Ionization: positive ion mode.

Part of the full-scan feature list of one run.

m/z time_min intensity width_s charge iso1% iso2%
493.427 17.07 2.2e1 6 - - -
670.615 17.08 5.6e1 8 - - -
643.555 17.08 5.5e1 3 - - -
146.977 17.08 4.6e1 18 - - -
559.484 17.08 4.4e1 21 - - -
709.719 17.08 2.3e1 3 - - -
327.241 17.08 1.4e1 5 - - -
692.686 17.09 6.4e1 20 - - -
615.527 17.09 6.3e1 6 - - -
551.518 17.09 6.1e1 5 - - -
520.472 17.09 5.9e1 41 - - -
685.625 17.09 4.8e1 5 - - -
722.704 17.09 4.5e1 5 - - -
701.645 17.09 4.2e1 8 - - -
702.856 17.09 4.2e1 10 - - -
905.752 17.09 3.0e1 7 - - -
879.709 17.09 2.8e1 6 - - -
468.448 17.09 2.5e1 7 - - -
707.480 17.09 2.0e1 5 - - -
186.141 17.09 1.9e1 3 - - -
628.566 17.10 6.7e1 4 - - -
546.489 17.10 5.9e1 11 - - -
671.602 17.10 5.4e1 8 - - -
558.486 17.10 4.7e1 7 - - -
587.509 17.10 4.7e1 4 - - -
533.473 17.10 3.7e1 14 - - -
443.324 17.10 3.3e1 13 - - -
527.528 17.10 3.2e1 10 - - -
544.465 17.10 3.2e1 4 - - -
518.446 17.10 3.2e1 3 - - -
605.880 17.10 3.1e1 6 - - -
619.418 17.10 2.7e1 8 - - -
105.952 17.10 1.5e1 4 - - -
597.602 17.11 5.3e1 9 - - -
549.500 17.11 5.3e1 8 - - -
401.929 17.11 3.5e1 9 - - -
711.631 17.11 3.0e1 4 - - -
462.835 17.11 1.5e1 4 - - -
586.512 17.12 6.2e1 17 - - -
512.504 17.12 5.8e1 37 - - -
508.470 17.12 5.5e1 8 - - -
561.498 17.12 5.1e1 18 - - -
712.655 17.12 3.6e1 6 - - -
838.827 17.12 3.0e1 5 - - -
531.371 17.12 2.7e1 4 - - -
529.430 17.12 2.2e1 7 - - -
783.694 17.12 2.0e1 5 - - -
563.516 17.12 6.6e1 14 - - -
641.547 17.12 4.8e1 5 - - -
598.615 17.12 4.0e1 5 - - -
528.536 17.12 3.8e1 6 - - -
454.435 17.12 1.4e1 5 - - -
730.698 17.13 5.1e1 11 - - -
484.482 17.13 4.8e1 4 1 40 -
906.790 17.13 4.5e1 6 - - -
541.532 17.13 4.2e1 4 - - -
523.489 17.13 4.2e1 5 - - -
243.938 17.13 2.4e1 7 - - -
478.431 17.13 2.1e1 9 - - -
569.435 17.13 1.6e1 6 - - -
551.515 17.14 6.5e1 9 - - -
526.523 17.14 6.4e1 6 - - -
770.837 17.14 4.7e1 7 - - -
760.748 17.14 4.1e1 7 - - -
584.597 17.14 4.1e1 3 - - -
411.338 17.14 1.7e1 3 - - -
670.608 17.15 6.4e1 9 - - -
146.981 17.15 3.8e1 9 - - -
762.763 17.15 3.0e1 7 - - -
716.680 17.16 4.9e1 4 - - -
712.670 17.16 4.7e1 5 - - -
599.503 17.16 4.5e1 7 - - -
368.381 17.16 4.2e1 4 - - -
537.907 17.16 2.3e1 7 - - -
794.700 17.16 1.9e1 6 - - -
566.877 17.17 6.5e1 9 - - -
665.654 17.17 5.5e1 6 - - -
584.592 17.17 5.3e1 13 - - -
612.617 17.17 5.1e1 10 - - -
469.914 17.17 3.8e1 22 - - -
514.518 17.17 2.9e1 8 - - -
707.461 17.17 1.4e1 4 - - -
170.095 17.17 1.3e1 8 - - -
700.644 17.17 6.5e1 6 1 64 -
575.514 17.17 5.9e1 5 - - -
583.588 17.17 5.4e1 7 - - -
555.540 17.17 4.9e1 5 - - -
639.659 17.17 3.5e1 4 - - -
627.545 17.18 4.6e1 4 - - -
731.703 17.18 4.1e1 3 - - -
511.487 17.18 3.8e1 6 - - -
748.715 17.18 3.7e1 3 - - -
429.308 17.18 2.6e1 6 - - -
530.424 17.18 2.4e1 5 - - -
186.145 17.18 1.9e1 2 - - -
570.586 17.19 6.1e1 5 - - -
728.669 17.19 5.7e1 5 - - -
601.525 17.19 4.9e1 10 - - -
694.687 17.19 4.7e1 5 - - -
685.618 17.19 4.4e1 5 - - -
575.391 17.19 3.5e1 4 - - -
545.459 17.19 3.4e1 5 - - -
407.329 17.19 1.5e1 6 - - -
535.487 17.20 5.2e1 20 - - -
720.688 17.20 4.9e1 3 - - -
585.501 17.20 4.4e1 8 - - -
484.464 17.20 3.3e1 6 - - -
479.414 17.20 1.4e1 2 - - -
563.522 17.21 5.9e1 8 - - -
655.590 17.21 5.2e1 5 - - -
587.508 17.21 4.6e1 8 - - -
738.670 17.21 3.2e1 5 - - -
505.439 17.21 2.4e1 6 - - -
485.359 17.21 1.8e1 9 - - -
136.018 17.21 1.3e1 3 - - -
702.842 17.22 5.8e1 8 - - -
586.521 17.22 5.7e1 6 - - -
655.574 17.22 4.8e1 10 - - -
713.637 17.22 4.6e1 4 - - -
683.599 17.22 4.0e1 3 - - -
754.706 17.22 2.9e1 3 - - -
938.757 17.22 2.6e1 11 - - -
567.548 17.23 6.6e1 4 - - -
659.608 17.23 6.1e1 4 - - -
669.599 17.23 4.5e1 3 - - -
625.627 17.23 4.4e1 11 - - -
341.267 17.23 2.6e1 6 - - -
556.459 17.23 2.1e1 4 - - -
399.316 17.23 6.2e1 4 - - -
802.771 17.23 4.7e1 8 - - -
527.515 17.23 3.8e1 7 - - -
504.447 17.23 2.8e1 9 - - -
528.532 17.24 3.3e1 8 - - -
527.412 17.24 2.3e1 7 - - -
341.258 17.24 2.0e1 5 - - -
826.811 17.24 1.4e1 7 - - -
703.664 17.25 5.7e1 4 - - -
443.318 17.25 4.5e1 6 - - -
509.475 17.25 3.4e1 10 - - -
355.273 17.25 3.1e1 8 - - -
103.955 17.25 2.3e1 11 - - -
773.761 17.25 2.3e1 5 - - -
467.423 17.25 1.5e1 4 - - -
744.712 17.26 4.5e1 7 - - -
575.399 17.26 3.7e1 8 - - -
706.460 17.26 2.5e1 3 - - -
586.515 17.27 5.4e1 7 - - -
777.520 17.27 4.2e1 6 1 65 -
557.462 17.27 3.7e1 12 - - -
469.925 17.27 3.5e1 5 - - -
575.511 17.28 6.7e1 3 - - -
701.403 17.28 6.6e1 6 - - -
615.547 17.28 6.1e1 17 - - -
677.653 17.28 6.0e1 8 - - -
684.620 17.28 5.7e1 24 - - -
569.570 17.28 5.4e1 6 - - -
777.507 17.28 4.7e1 6 - - -
583.588 17.28 4.7e1 6 - - -
754.405 17.28 3.6e1 5 - - -
760.725 17.28 3.5e1 4 - - -
414.265 17.28 2.0e1 3 - - -
555.448 17.28 1.7e1 6 - - -
671.599 17.28 5.0e1 6 - - -
626.535 17.28 3.7e1 5 - - -
870.763 17.28 2.8e1 4 - - -
243.935 17.28 2.2e1 5 - - -
770.829 17.29 5.2e1 3 - - -
537.503 17.29 4.8e1 4 - - -
749.511 17.29 3.3e1 5 - - -
304.964 17.29 1.3e1 6 - - -
706.703 17.30 6.5e1 8 - - -
673.616 17.30 6.2e1 13 - - -
522.486 17.30 5.8e1 4 - - -
619.442 17.30 3.0e1 4 - - -
519.459 17.30 2.8e1 6 - - -
186.139 17.30 1.3e1 4 - - -
549.497 17.31 6.3e1 11 - - -
563.515 17.31 5.9e1 13 - - -
146.981 17.31 4.4e1 9 - - -
542.547 17.31 3.5e1 5 - - -
1084.759 17.31 3.1e1 3 - - -
974.808 17.31 2.5e1 4 - - -
683.602 17.32 4.4e1 3 - - -
525.504 17.32 4.3e1 23 - - -
129.986 17.32 4.3e1 14 - - -
514.530 17.32 3.1e1 5 - - -
355.276 17.32 2.8e1 5 - - -
902.737 17.32 1.6e1 3 - - -
659.601 17.33 6.6e1 5 - - -
643.578 17.33 5.5e1 8 - - -
745.691 17.33 2.8e1 4 - - -
539.522 17.34 5.5e1 15 - - -
413.260 17.34 5.3e1 4 - - -
508.467 17.34 5.1e1 4 - - -
496.475 17.34 5.0e1 13 - - -
732.686 17.34 4.7e1 4 - - -
612.522 17.34 4.7e1 11 - - -
571.469 17.34 3.9e1 4 - - -
518.462 17.34 3.2e1 8 - - -
326.875 17.34 2.4e1 10 - - -
